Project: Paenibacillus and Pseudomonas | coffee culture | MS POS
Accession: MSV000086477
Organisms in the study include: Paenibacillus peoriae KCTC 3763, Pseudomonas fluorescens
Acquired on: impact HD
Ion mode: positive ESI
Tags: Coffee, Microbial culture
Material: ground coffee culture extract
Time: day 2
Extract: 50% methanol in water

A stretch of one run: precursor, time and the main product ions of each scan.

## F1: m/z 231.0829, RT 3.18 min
M/Z  rel_int
216.053  1000
188.052  793
175.043  652
215.055  561
198.041  447
167.052  443
173.027  405
201.026  395
161.030  333
186.060  317

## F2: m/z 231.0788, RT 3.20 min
M/Z  rel_int
231.077  1000
216.054  484
215.056  388
167.051  253
201.027  241
175.043  224
173.028  211
188.052  207
142.041  161
146.024  143

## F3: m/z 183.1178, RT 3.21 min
M/Z  rel_int
137.033  1000
152.059  458
138.040  244
72.028  194
151.050  162
139.049  129
181.103  121
123.015  118
153.064  85
109.032  70

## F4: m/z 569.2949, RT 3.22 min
M/Z  rel_int
569.293  1000
566.219  524
567.217  481
152.072  447
567.285  404
136.038  394
216.098  289
120.039  271
110.027  260
163.007  251

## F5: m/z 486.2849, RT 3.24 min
M/Z  rel_int
86.048  1000
242.126  705
195.059  641
484.180  555
243.113  463
197.099  388
227.116  381
152.070  357
483.180  282
483.204  263

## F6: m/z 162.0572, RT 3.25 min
M/Z  rel_int
162.057  1000
120.039  390
134.020  379
160.047  259
118.025  149
106.023  146
92.003  142
133.012  142
91.007  133
130.025  130

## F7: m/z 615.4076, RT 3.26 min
M/Z  rel_int
282.162  1000
201.095  646
371.217  526
300.174  406
183.082  404
272.140  362
173.096  347
185.098  277
157.099  220
245.162  220

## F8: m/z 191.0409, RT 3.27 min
M/Z  rel_int
138.028  1000
148.015  461
132.019  427
132.989  376
164.037  356
110.027  333
136.036  333
91.006  306
119.008  305
146.023  288

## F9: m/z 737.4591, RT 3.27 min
M/Z  rel_int
737.458  1000
98.051  569
211.153  506
245.089  345
239.151  343
735.339  338
734.302  322
735.294  284
734.344  251
338.228  248

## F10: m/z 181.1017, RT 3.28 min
M/Z  rel_int
137.033  1000
152.059  838
125.031  597
151.052  380
111.012  379
138.041  263
110.005  250
135.055  173
181.103  173
139.049  137

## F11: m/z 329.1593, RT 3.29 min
M/Z  rel_int
329.160  1000
137.022  257
147.008  236
123.003  215
327.126  161
293.135  158
213.066  158
95.002  139
160.042  123
149.024  121

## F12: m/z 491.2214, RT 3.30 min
M/Z  rel_int
329.160  1000
147.008  746
293.135  691
311.148  474
213.064  362
330.163  255
294.139  166
331.175  142
312.151  105
491.221  84

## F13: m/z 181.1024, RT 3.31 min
M/Z  rel_int
111.012  1000
137.032  977
152.058  854
151.050  362
125.030  218
181.102  211
123.015  205
109.031  170
83.010  151
121.035  147

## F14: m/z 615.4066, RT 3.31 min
M/Z  rel_int
282.162  1000
613.281  687
183.083  617
371.218  530
163.006  526
201.095  496
300.176  487
612.260  484
86.047  474
612.223  419

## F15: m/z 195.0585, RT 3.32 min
M/Z  rel_int
138.028  1000
195.059  287
110.028  221
123.002  117
139.031  64
83.011  45
108.996  34

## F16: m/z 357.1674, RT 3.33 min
M/Z  rel_int
120.040  1000
146.023  843
95.998  833
357.170  543
166.053  307
355.154  249
355.185  176
103.009  145
137.021  139
128.010  138

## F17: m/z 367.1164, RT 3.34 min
M/Z  rel_int
163.005  1000
135.005  198
188.040  168
144.992  161
164.009  108
116.992  63
146.024  62
365.141  31
159.058  31
189.046  27

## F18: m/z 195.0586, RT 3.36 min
M/Z  rel_int
138.028  1000
195.059  309
110.028  211
123.002  120
139.031  66
83.011  52
108.996  35

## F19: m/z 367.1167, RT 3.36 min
M/Z  rel_int
163.006  1000
188.041  196
135.006  162
144.992  146
164.010  130
365.146  82
146.024  63
365.175  62
177.023  46
159.059  46

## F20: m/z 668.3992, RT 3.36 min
M/Z  rel_int
425.195  1000
397.198  788
312.103  524
86.047  506
538.286  298
666.274  224
163.006  197
398.203  189
426.195  167
666.340  138

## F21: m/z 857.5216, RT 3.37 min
M/Z  rel_int
857.521  1000
163.007  154
854.380  143
855.452  142
855.409  138
855.340  102
110.027  90
561.333  83
854.295  75
86.048  70

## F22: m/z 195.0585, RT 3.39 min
M/Z  rel_int
138.028  1000
195.059  302
110.028  213
123.002  115
139.032  65
83.011  60
108.996  33

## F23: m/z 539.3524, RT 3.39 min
M/Z  rel_int
86.048  1000
296.142  472
409.235  379
381.238  320
268.144  191
199.152  146
410.239  92
297.146  84
227.150  71
382.244  69

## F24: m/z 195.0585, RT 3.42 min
M/Z  rel_int
138.028  1000
195.059  285
110.028  211
123.002  128
139.031  56
83.011  53
108.996  28

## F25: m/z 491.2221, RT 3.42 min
M/Z  rel_int
329.160  1000
147.008  606
311.147  270
330.161  218
219.124  210
293.136  167
195.058  116
488.206  94
267.118  93
120.041  84

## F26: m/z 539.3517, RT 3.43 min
M/Z  rel_int
86.048  1000
296.143  463
409.236  393
381.240  321
195.059  283
537.232  219
199.153  174
536.218  147
227.148  142
268.146  124

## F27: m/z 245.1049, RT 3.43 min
M/Z  rel_int
229.072  1000
245.105  623
230.078  304
135.052  247
215.055  165
243.089  150
226.061  141
243.047  129
201.073  118
213.075  113

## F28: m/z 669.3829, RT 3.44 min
M/Z  rel_int
397.197  1000
425.194  987
86.048  969
312.103  863
245.163  372
426.198  251
284.106  233
538.285  210
398.203  193
313.105  142

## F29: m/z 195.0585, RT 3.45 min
M/Z  rel_int
138.028  1000
195.059  301
110.028  218
123.002  120
139.031  52
83.011  41
108.997  38

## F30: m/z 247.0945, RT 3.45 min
M/Z  rel_int
229.074  1000
245.103  767
201.072  414
135.054  398
215.054  317
187.055  293
175.049  284
137.021  266
230.084  266
204.046  254

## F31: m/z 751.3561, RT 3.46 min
M/Z  rel_int
751.359  1000
749.306  63
749.363  52
748.356  44
748.299  39
120.039  36
748.237  35
86.048  30
748.442  26
449.154  22

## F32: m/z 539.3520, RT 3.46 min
M/Z  rel_int
86.048  1000
296.142  400
245.162  332
381.239  259
268.144  217
409.236  196
199.152  180
195.059  151
537.214  148
183.046  97

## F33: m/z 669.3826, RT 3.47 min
M/Z  rel_int
425.194  1000
86.047  892
397.200  835
312.103  411
667.288  374
163.008  281
538.284  280
666.236  275
667.342  274
666.287  269

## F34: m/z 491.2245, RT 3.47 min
M/Z  rel_int
329.161  1000
147.007  459
207.084  211
489.242  208
488.205  203
330.163  199
195.059  192
489.200  173
293.135  160
311.147  141

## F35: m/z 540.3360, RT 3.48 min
M/Z  rel_int
86.048  1000
245.164  304
296.143  250
199.152  169
268.145  146
381.239  117
155.047  95
409.235  89
183.045  65
87.052  59

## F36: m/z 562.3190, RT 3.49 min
M/Z  rel_int
562.319  1000
449.230  625
336.138  194
450.233  140
403.221  65
560.250  34
318.127  33
290.129  33
431.216  28
120.040  27

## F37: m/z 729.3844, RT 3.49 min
M/Z  rel_int
245.090  1000
120.040  282
86.048  226
727.316  141
726.324  120
246.093  119
372.182  111
727.370  108
726.263  107
163.004  105

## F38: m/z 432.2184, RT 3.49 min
M/Z  rel_int
432.221  1000
388.227  230
308.183  92
389.232  84
430.159  48
275.117  47
238.109  33
429.168  32
195.058  30
430.122  29

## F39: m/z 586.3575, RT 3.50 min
M/Z  rel_int
245.105  1000
217.107  750
358.200  542
229.130  489
211.117  257
120.040  173
183.119  166
86.048  164
584.232  130
185.134  127

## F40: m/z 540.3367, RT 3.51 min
M/Z  rel_int
86.048  1000
296.143  288
245.163  237
199.152  175
268.145  127
381.238  120
409.236  102
195.059  100
538.203  91
87.051  76

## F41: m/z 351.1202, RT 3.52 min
M/Z  rel_int
147.008  1000
119.008  204
148.012  63
248.116  58
280.115  57
349.142  48
91.007  48
349.111  34
80.983  34
212.043  29

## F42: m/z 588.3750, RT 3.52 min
M/Z  rel_int
245.105  1000
217.108  829
358.199  532
585.266  319
229.128  307
586.270  268
246.108  219
211.118  206
120.040  187
218.110  157

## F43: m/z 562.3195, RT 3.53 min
M/Z  rel_int
562.321  1000
207.085  548
245.090  522
449.230  519
560.214  318
336.140  231
195.057  207
358.185  203
227.087  178
559.225  177

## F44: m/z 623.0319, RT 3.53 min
M/Z  rel_int
623.033  1000
540.003  751
477.984  283
558.014  265
475.988  214
393.961  138
455.980  113
415.962  95
541.006  76
413.965  75

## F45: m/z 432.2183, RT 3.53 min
M/Z  rel_int
432.219  1000
430.167  323
430.208  276
120.040  208
195.057  204
275.116  180
388.228  160
86.047  153
95.999  131
308.184  123

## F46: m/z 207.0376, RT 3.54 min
M/Z  rel_int
119.008  1000
161.026  834
133.027  624
207.039  559
135.006  250
91.005  195
164.014  181
146.000  174
136.037  168
165.022  163

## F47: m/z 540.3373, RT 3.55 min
M/Z  rel_int
86.048  1000
245.163  260
296.143  254
195.058  199
538.205  181
381.238  164
199.153  146
538.246  136
409.235  135
268.149  132

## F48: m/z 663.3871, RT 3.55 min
M/Z  rel_int
663.388  1000
194.088  112
166.088  92
408.215  91
661.263  91
661.308  85
120.039  70
183.120  70
86.047  63
313.175  62

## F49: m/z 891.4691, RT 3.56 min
M/Z  rel_int
408.169  1000
407.181  792
227.077  610
372.180  281
390.157  269
120.040  268
889.550  260
409.172  251
485.270  238
889.456  211

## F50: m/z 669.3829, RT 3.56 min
M/Z  rel_int
86.048  1000
312.104  714
425.195  698
397.199  641
667.289  432
666.249  325
195.060  307
245.165  273
120.039  255
666.306  254

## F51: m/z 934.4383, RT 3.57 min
M/Z  rel_int
436.210  1000
565.260  700
454.225  583
932.451  487
931.440  425
325.173  412
353.162  369
352.155  337
934.446  324
583.272  300

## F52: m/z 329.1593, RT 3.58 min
M/Z  rel_int
329.160  1000
137.022  284
293.134  240
249.105  147
123.002  140
161.026  138
213.064  118
237.103  111
235.087  101
267.116  93

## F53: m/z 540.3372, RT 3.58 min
M/Z  rel_int
86.048  1000
245.162  437
207.086  339
296.142  324
195.060  258
381.238  187
538.212  178
140.107  171
199.152  164
226.094  151

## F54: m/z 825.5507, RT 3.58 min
M/Z  rel_int
211.117  1000
825.554  992
581.363  936
310.196  871
411.251  842
393.237  756
492.312  720
510.328  451
823.369  427
183.119  410

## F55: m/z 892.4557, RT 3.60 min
M/Z  rel_int
408.167  1000
227.077  428
889.547  389
890.549  264
409.169  212
86.047  184
120.039  175
372.181  156
407.182  141
199.078  106

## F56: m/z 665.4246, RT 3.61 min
M/Z  rel_int
338.193  1000
451.285  958
86.048  814
423.288  511
452.288  260
310.196  251
215.113  243
550.357  208
339.197  190
116.029  171

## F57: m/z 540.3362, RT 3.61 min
M/Z  rel_int
86.048  1000
245.163  379
296.141  177
538.205  154
207.085  148
199.151  145
268.144  120
381.241  109
87.052  105
538.255  103

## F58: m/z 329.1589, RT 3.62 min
M/Z  rel_int
329.158  1000
137.023  314
293.132  184
251.085  161
119.043  147
327.156  143
200.045  134
235.083  130
228.076  127
147.043  126

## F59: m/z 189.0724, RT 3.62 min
M/Z  rel_int
145.039  1000
146.050  510
189.070  418
107.016  399
131.022  344
147.033  328
147.054  304
132.029  246
146.024  223
132.043  220

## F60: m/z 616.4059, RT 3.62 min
M/Z  rel_int
98.051  1000
245.141  628
273.139  610
386.233  610
215.128  470
616.412  316
485.308  313
271.124  305
387.237  192
614.243  187

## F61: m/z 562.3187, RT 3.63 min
M/Z  rel_int
562.322  1000
449.231  621
195.058  469
560.228  368
267.113  301
86.048  254
559.219  214
336.140  200
191.040  196
163.005  191

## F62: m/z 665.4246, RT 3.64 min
M/Z  rel_int
338.193  1000
451.285  982
86.048  969
423.288  589
310.198  258
215.113  251
452.290  238
663.389  230
550.359  201
339.195  199

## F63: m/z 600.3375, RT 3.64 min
M/Z  rel_int
120.040  1000
116.029  253
86.048  252
372.180  239
229.132  120
344.182  84
598.213  78
197.100  74
373.183  73
233.139  70

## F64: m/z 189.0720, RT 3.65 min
M/Z  rel_int
146.047  1000
145.040  921
189.072  864
147.055  316
132.030  277
144.045  185
118.025  180
121.034  160
95.003  145
148.040  143

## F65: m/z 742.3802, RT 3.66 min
M/Z  rel_int
338.193  1000
86.048  761
359.156  688
405.166  617
136.037  445
120.039  430
739.321  425
740.303  384
739.360  362
518.264  307

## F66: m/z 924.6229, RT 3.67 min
M/Z  rel_int
924.623  1000
310.196  736
680.438  607
510.325  519
609.398  422
492.312  375
409.272  353
793.523  338
591.385  332
681.439  240

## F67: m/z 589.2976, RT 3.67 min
M/Z  rel_int
589.298  1000
245.106  110
217.108  82
586.244  77
358.200  68
195.059  68
587.244  65
287.091  54
86.048  52
586.313  52

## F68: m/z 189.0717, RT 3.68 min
M/Z  rel_int
145.039  1000
189.072  595
146.047  468
147.054  269
131.021  207
107.016  183
132.031  175
118.025  175
133.037  159
161.073  149

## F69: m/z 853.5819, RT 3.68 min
M/Z  rel_int
609.401  1000
853.584  646
439.283  610
538.354  594
722.486  508
520.341  441
338.229  430
239.153  355
850.482  342
211.155  301

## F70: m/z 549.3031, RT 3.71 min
M/Z  rel_int
247.096  1000
285.165  389
229.085  221
126.999  212
85.016  143
239.157  128
248.099  116
84.980  114
145.013  113
103.031  106

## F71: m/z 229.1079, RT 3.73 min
M/Z  rel_int
125.031  1000
105.026  997
229.109  314
161.037  260
110.003  219
103.010  113
172.043  104
79.003  95
106.030  89
186.062  85

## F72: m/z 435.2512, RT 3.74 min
M/Z  rel_int
207.085  1000
335.180  438
151.088  357
208.088  156
432.216  108
222.083  92
433.222  88
195.058  83
179.087  79
336.182  75

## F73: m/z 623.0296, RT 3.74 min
M/Z  rel_int
623.032  1000
540.003  808
477.981  303
558.013  291
475.988  197
393.959  165
455.980  144
331.938  96
413.967  94
415.963  92

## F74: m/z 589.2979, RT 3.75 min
M/Z  rel_int
589.297  1000
245.104  168
86.048  135
587.221  130
226.094  127
168.069  124
217.105  118
586.224  107
586.294  106
587.283  96

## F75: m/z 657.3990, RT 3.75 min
M/Z  rel_int
228.146  1000
183.119  529
283.145  430
86.048  308
217.109  281
655.318  275
245.104  266
211.120  263
654.251  226
120.039  221

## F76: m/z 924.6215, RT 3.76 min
M/Z  rel_int
924.621  1000
680.437  520
310.195  459
510.326  399
326.228  356
609.399  319
377.170  314
439.321  287
409.272  284
492.313  256

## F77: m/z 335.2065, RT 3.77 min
M/Z  rel_int
253.173  1000
271.187  501
145.065  433
299.184  427
197.103  368
152.107  352
159.082  339
105.025  336
173.101  311
138.018  297

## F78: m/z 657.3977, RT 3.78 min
M/Z  rel_int
228.146  1000
283.146  637
183.118  513
211.117  420
217.107  318
245.105  293
86.048  236
70.012  214
120.039  197
229.144  157

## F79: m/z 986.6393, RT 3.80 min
M/Z  rel_int
986.640  1000
180.070  36
983.506  33
555.376  31
392.241  31
983.439  31
984.544  26
983.377  25
984.479  24
984.417  23

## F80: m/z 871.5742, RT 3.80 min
M/Z  rel_int
439.320  1000
326.229  776
552.411  561
320.145  559
213.134  337
440.323  265
553.412  196
340.245  177
411.324  169
227.149  151

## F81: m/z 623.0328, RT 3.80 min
M/Z  rel_int
623.032  1000
540.003  847
477.984  339
558.015  319
475.986  191
393.958  176
455.978  134
413.968  132
415.960  110
331.939  92

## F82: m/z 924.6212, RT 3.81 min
M/Z  rel_int
924.625  1000
310.197  521
922.489  401
922.018  369
921.488  364
510.323  329
680.437  315
609.394  278
86.049  251
922.426  249

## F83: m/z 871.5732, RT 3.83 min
M/Z  rel_int
439.320  1000
326.228  931
320.145  644
552.409  557
213.133  344
440.323  263
340.247  222
327.232  189
227.150  182
411.323  178

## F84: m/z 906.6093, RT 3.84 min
M/Z  rel_int
492.313  1000
906.608  961
310.197  711
393.239  636
591.388  599
661.396  580
662.424  446
409.271  401
775.510  300
390.227  288

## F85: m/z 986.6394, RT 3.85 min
M/Z  rel_int
986.639  1000
984.472  107
983.442  99
983.520  71
86.048  64
555.364  63
163.006  58
120.039  54
140.108  54
211.114  52

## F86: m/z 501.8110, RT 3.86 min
M/Z  rel_int
86.048  1000
500.218  568
245.162  438
132.064  408
499.190  396
500.173  367
195.059  366
180.071  360
499.226  306
152.072  257

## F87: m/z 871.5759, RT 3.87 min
M/Z  rel_int
326.229  1000
439.321  831
320.144  542
552.410  536
213.134  247
440.321  213
340.246  211
227.151  208
553.418  153
86.048  137

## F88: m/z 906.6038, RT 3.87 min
M/Z  rel_int
906.611  1000
492.314  557
393.238  341
591.382  337
310.197  333
292.182  302
661.395  270
662.407  255
590.354  232
904.518  228

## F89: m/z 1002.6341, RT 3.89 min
M/Z  rel_int
1002.635  1000
760.464  81
489.301  56
671.416  49
590.354  48
390.229  43
572.342  41
689.424  37
873.555  37
761.469  37

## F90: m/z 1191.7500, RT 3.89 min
M/Z  rel_int
1191.748  1000
680.435  467
793.525  345
609.393  278
310.197  258
510.326  247
591.388  230
906.613  212
681.440  181
794.527  166

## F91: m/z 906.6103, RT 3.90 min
M/Z  rel_int
906.611  1000
492.312  491
661.392  365
292.182  354
663.448  346
310.193  331
393.234  306
903.469  280
903.393  275
572.342  261

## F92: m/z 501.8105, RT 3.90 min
M/Z  rel_int
86.048  1000
500.211  817
392.204  780
195.059  701
499.201  571
500.173  492
499.237  442
152.072  344
120.039  340
80.982  316

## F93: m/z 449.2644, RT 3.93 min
M/Z  rel_int
449.264  1000
195.059  217
447.191  169
221.103  141
188.039  128
447.268  125
137.021  122
259.089  121
266.162  114
120.040  112

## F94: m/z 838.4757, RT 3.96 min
M/Z  rel_int
838.476  1000
725.389  107
726.391  34
835.411  16
501.264  16
136.037  15
572.303  15
612.300  14
836.425  11
679.377  11

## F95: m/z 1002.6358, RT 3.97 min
M/Z  rel_int
1002.635  1000
760.468  76
489.304  53
689.423  39
671.415  37
572.339  31
999.486  31
590.359  31
1000.478  29
1000.651  29

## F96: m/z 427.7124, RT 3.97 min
M/Z  rel_int
427.713  1000
371.168  893
348.164  567
86.048  563
371.670  386
348.665  336
411.190  195
426.186  182
425.199  175
195.058  161

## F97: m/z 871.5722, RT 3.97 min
M/Z  rel_int
439.318  1000
326.229  973
320.146  872
552.411  596
213.132  337
609.358  311
520.307  292
411.324  238
553.411  226
86.047  219

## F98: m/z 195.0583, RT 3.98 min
M/Z  rel_int
138.028  1000
195.059  316
110.028  212
123.002  108
139.031  58
83.011  52
108.996  34

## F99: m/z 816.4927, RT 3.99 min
M/Z  rel_int
136.038  1000
501.266  848
572.306  764
338.193  478
473.271  295
573.311  263
502.270  235
86.048  150
685.395  128
245.162  115

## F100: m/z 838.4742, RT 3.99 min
M/Z  rel_int
838.474  1000
725.389  138
835.417  37
836.454  37
726.393  36
836.407  29
835.518  24
679.384  18
835.337  16
86.048  15
